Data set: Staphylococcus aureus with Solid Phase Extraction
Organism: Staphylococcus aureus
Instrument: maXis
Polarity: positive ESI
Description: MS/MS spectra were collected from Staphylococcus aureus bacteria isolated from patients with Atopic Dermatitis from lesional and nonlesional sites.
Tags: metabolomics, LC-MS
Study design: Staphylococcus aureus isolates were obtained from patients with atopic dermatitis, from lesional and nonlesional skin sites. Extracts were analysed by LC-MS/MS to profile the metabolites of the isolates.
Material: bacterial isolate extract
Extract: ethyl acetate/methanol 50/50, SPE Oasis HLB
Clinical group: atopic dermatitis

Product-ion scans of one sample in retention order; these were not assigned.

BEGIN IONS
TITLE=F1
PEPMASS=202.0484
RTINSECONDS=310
202.049 100
185.096 10
177.979 15
159.972 13
125.962 13
END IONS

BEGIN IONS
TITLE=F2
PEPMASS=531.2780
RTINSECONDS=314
529.148 10
515.133 10
514.147 22
491.198 13
487.140 16
437.195 14
437.161 19
415.209 21
367.185 11
307.110 21
237.168 10
236.153 32
164.966 5
119.085 100
END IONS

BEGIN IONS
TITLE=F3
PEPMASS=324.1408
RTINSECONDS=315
324.145 100
277.147 13
267.147 13
223.204 24
END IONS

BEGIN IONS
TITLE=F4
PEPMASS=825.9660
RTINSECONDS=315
825.962 100
795.244 8
711.953 12
693.944 15
582.946 10
581.995 9
581.919 16
561.923 10
508.772 8
471.947 9
449.936 12
438.209 7
437.191 38
432.911 8
398.022 8
358.889 9
357.907 7
337.896 13
331.139 9
313.932 9
301.131 15
250.922 9
250.886 7
244.897 8
223.883 7
209.037 10
199.092 8
175.992 10
END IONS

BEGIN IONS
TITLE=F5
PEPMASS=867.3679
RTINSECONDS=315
863.921 13
650.246 3
639.172 8
478.672 12
457.177 9
456.733 3
455.191 8
454.348 4
454.175 31
453.172 100
453.119 11
295.896 6
285.166 15
268.203 3
213.113 12
END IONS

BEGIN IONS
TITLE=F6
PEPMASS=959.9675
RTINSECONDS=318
959.962 100
958.048 11
957.974 39
946.803 5
943.988 7
899.078 6
887.487 8
880.857 7
877.192 19
861.782 8
846.995 6
843.537 5
841.886 12
840.987 20
713.954 6
705.226 10
677.979 11
586.851 13
528.889 8
504.797 16
490.862 10
473.457 5
359.901 9
315.129 15
END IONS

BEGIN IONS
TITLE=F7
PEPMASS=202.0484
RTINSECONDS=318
202.050 100
177.975 9
166.874 6
162.016 16
END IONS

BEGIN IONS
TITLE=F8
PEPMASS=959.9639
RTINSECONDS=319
959.960 100
957.993 38
921.900 3
917.219 4
914.760 5
902.995 6
901.705 12
898.090 6
896.025 6
828.895 9
807.053 5
793.042 6
748.683 6
657.970 8
645.036 7
637.975 10
637.017 2
621.829 5
612.028 13
456.927 8
362.857 5
232.943 7
END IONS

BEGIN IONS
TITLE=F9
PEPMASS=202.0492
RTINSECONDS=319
202.051 100
177.983 5
170.929 11
END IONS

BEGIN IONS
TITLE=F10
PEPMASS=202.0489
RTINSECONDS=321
202.047 100
182.981 12
178.969 8
177.978 11
148.015 11
END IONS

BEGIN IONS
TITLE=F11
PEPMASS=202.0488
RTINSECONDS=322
202.216 18
202.148 12
202.049 100
END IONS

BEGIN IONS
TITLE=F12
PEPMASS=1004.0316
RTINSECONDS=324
986.810 2
984.231 6
968.952 11
951.415 4
946.969 3
945.994 8
945.020 10
944.981 14
943.988 100
922.000 5
919.034 8
883.876 11
814.484 7
802.030 9
729.152 7
628.384 7
605.003 8
565.949 5
443.044 11
387.146 11
366.889 13
362.716 6
END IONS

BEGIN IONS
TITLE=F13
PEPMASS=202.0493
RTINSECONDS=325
202.046 100
197.012 13
181.004 4
178.977 16
149.983 10
139.972 9
END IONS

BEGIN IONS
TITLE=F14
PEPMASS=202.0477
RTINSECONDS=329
202.050 100
177.984 16
162.008 16
132.967 12
97.991 8
END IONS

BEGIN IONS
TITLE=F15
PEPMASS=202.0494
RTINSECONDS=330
202.049 100
177.939 11
END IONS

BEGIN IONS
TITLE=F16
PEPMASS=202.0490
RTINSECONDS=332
202.046 100
183.049 9
181.159 16
178.997 13
178.970 10
174.991 7
END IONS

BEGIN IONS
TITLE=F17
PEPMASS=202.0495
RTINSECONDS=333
202.051 100
143.086 15
END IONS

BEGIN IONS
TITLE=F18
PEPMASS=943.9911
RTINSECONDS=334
943.986 100
941.555 8
898.055 5
888.853 4
807.969 4
805.957 6
754.498 9
736.946 7
709.062 7
703.346 5
677.195 7
614.979 4
517.051 6
490.708 5
487.197 3
270.884 10
261.103 8
251.139 8
250.110 7
END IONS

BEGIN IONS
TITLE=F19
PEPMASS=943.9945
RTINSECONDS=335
943.989 100
927.861 3
883.984 3
851.129 4
738.028 6
715.220 3
698.698 6
677.374 5
543.157 10
365.150 9
302.047 11
294.827 6
END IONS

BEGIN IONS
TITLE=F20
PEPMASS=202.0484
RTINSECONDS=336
202.047 100
157.977 12
END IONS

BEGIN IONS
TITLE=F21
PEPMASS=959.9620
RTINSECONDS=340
959.959 100
957.990 15
957.863 6
924.884 6
918.902 8
883.253 4
843.990 5
825.936 13
800.941 10
779.754 10
656.985 9
546.150 17
476.266 11
469.916 13
423.028 11
410.922 9
389.085 18
357.131 12
290.137 5
205.112 12
END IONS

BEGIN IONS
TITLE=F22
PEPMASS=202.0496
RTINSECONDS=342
202.051 100
201.973 12
201.111 4
END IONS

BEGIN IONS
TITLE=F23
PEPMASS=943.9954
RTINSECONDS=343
943.989 100
905.285 5
894.960 5
787.722 11
559.100 9
523.056 4
341.801 9
298.890 8
END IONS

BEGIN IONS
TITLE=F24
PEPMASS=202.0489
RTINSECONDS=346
202.047 100
185.124 4
177.964 6
156.972 13
116.976 7
END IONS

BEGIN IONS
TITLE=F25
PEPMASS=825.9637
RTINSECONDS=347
825.973 100
823.052 6
822.000 5
677.975 6
599.945 5
587.559 6
583.945 5
581.930 13
563.116 5
555.042 5
543.955 7
470.908 5
453.932 9
429.894 9
391.961 5
378.891 5
357.914 5
337.921 13
337.869 7
319.942 5
295.056 7
284.880 5
274.976 12
247.942 12
222.862 4
191.948 6
162.992 7
157.035 10
END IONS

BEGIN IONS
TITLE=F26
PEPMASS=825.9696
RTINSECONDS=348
825.966 100
822.042 5
821.986 5
745.100 5
693.971 10
651.048 8
583.930 11
582.943 5
582.181 6
581.938 15
577.013 6
554.932 6
544.863 6
454.930 6
449.912 5
429.935 6
388.076 7
337.901 6
318.928 9
306.887 8
304.922 8
266.853 5
249.905 7
247.904 6
245.893 7
244.881 7
235.933 8
225.933 6
END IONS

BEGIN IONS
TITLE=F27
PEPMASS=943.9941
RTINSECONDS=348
943.991 100
898.724 9
687.877 3
671.121 7
660.966 9
602.018 7
569.787 8
390.960 10
377.891 14
305.122 13
END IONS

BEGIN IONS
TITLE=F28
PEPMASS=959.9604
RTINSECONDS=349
959.966 100
958.084 13
958.023 12
957.962 19
957.873 6
901.998 8
826.962 11
825.971 11
725.154 9
601.949 5
555.001 12
510.986 11
494.690 3
468.915 8
457.123 5
264.180 16
155.072 3
END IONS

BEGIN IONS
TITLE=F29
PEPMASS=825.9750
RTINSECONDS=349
825.972 100
822.002 9
805.928 12
778.963 7
736.494 7
695.952 13
693.964 10
693.660 11
614.624 9
581.919 15
579.901 7
539.063 9
469.921 11
379.863 8
338.891 7
312.754 15
282.889 7
266.882 8
265.898 8
256.919 11
254.924 7
249.913 7
247.891 12
246.893 9
228.135 9
200.118 15
195.987 14
155.065 11
END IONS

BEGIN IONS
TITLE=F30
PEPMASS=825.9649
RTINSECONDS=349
825.961 100
777.223 8
711.966 6
695.961 8
693.910 5
664.708 8
650.146 7
583.957 7
583.354 9
582.263 11
581.964 6
560.920 8
550.285 7
543.935 5
540.104 7
490.926 6
469.925 9
457.900 8
451.934 12
449.917 11
447.129 13
357.898 6
341.932 10
337.903 11
315.890 10
263.912 16
247.877 12
196.860 10
END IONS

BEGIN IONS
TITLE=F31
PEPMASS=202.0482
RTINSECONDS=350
202.045 100
164.936 15
END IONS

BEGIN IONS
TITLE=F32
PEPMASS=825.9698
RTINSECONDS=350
825.972 100
823.119 7
823.036 10
711.947 6
695.959 7
695.071 9
694.930 6
693.949 11
599.955 6
565.977 10
497.698 7
470.906 10
469.908 10
449.934 6
445.224 8
437.200 9
353.981 9
335.895 7
327.926 7
311.212 14
295.923 8
264.919 12
257.963 15
247.887 8
246.923 7
245.904 6
244.890 8
237.931 11
END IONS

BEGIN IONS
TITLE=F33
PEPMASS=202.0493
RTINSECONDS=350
202.053 100
183.098 18
177.976 18
END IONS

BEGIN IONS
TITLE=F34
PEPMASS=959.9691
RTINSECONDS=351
959.967 100
957.985 50
957.543 9
942.778 10
825.967 9
783.349 10
775.130 12
742.052 6
713.900 8
580.925 12
579.844 12
579.788 10
569.139 11
569.019 15
537.892 6
537.049 10
514.790 14
500.358 7
496.158 14
404.969 18
394.756 4
369.980 8
226.963 25
203.093 13
END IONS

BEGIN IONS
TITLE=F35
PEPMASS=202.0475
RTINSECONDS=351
202.049 100
188.968 13
177.943 10
END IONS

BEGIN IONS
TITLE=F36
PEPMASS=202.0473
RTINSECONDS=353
202.051 100
183.090 5
182.989 12
177.972 4
END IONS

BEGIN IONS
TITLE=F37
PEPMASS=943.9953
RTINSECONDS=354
943.988 100
887.364 5
842.957 4
837.197 3
803.113 3
750.126 4
663.995 5
537.836 7
474.256 8
417.916 7
414.928 4
315.188 5
239.080 4
225.103 9
221.004 5
END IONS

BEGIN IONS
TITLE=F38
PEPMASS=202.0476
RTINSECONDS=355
202.048 100
183.028 12
177.956 14
162.009 12
126.050 10
END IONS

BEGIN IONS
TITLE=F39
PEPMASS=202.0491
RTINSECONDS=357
202.047 100
177.978 7
END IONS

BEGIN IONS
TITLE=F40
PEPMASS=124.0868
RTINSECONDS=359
124.088 100
123.094 17
END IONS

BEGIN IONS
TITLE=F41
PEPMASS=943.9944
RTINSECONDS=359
943.991 100
908.920 7
855.988 15
567.758 7
548.797 13
467.208 11
441.083 7
352.233 5
286.131 17
280.923 9
END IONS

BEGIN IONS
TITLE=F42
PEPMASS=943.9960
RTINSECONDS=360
943.996 100
902.937 7
856.004 10
784.360 7
779.968 15
656.825 13
617.898 17
240.906 7
END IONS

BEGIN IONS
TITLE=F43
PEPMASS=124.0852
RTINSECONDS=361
124.085 100
83.062 35
END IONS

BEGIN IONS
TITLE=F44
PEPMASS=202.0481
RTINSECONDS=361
202.046 100
201.067 23
END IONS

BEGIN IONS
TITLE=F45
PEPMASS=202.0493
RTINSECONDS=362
202.047 100
177.957 15
162.002 15
159.979 13
END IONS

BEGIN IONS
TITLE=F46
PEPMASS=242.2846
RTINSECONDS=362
242.283 100
159.963 5
END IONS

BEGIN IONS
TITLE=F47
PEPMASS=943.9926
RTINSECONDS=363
943.994 100
846.005 7
592.984 6
374.044 4
372.831 9
371.124 7
249.098 10
END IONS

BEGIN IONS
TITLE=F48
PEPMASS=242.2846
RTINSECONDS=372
242.284 100
129.995 11
END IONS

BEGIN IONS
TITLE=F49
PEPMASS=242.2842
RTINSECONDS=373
242.287 100
197.007 11
174.853 5
93.064 5
END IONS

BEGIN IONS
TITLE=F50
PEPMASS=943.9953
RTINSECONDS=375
943.997 100
942.074 18
783.984 5
621.398 12
394.286 26
386.830 21
350.420 7
335.248 14
333.283 15
308.830 18
280.094 22
256.820 24
231.074 23
END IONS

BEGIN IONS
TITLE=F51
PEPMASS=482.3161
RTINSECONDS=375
482.312 62
441.542 2
381.243 5
309.177 3
287.906 5
284.262 17
283.263 100
274.291 6
259.126 5
256.817 3
226.113 6
189.034 6
164.146 5
162.997 7
115.109 4
87.048 8
END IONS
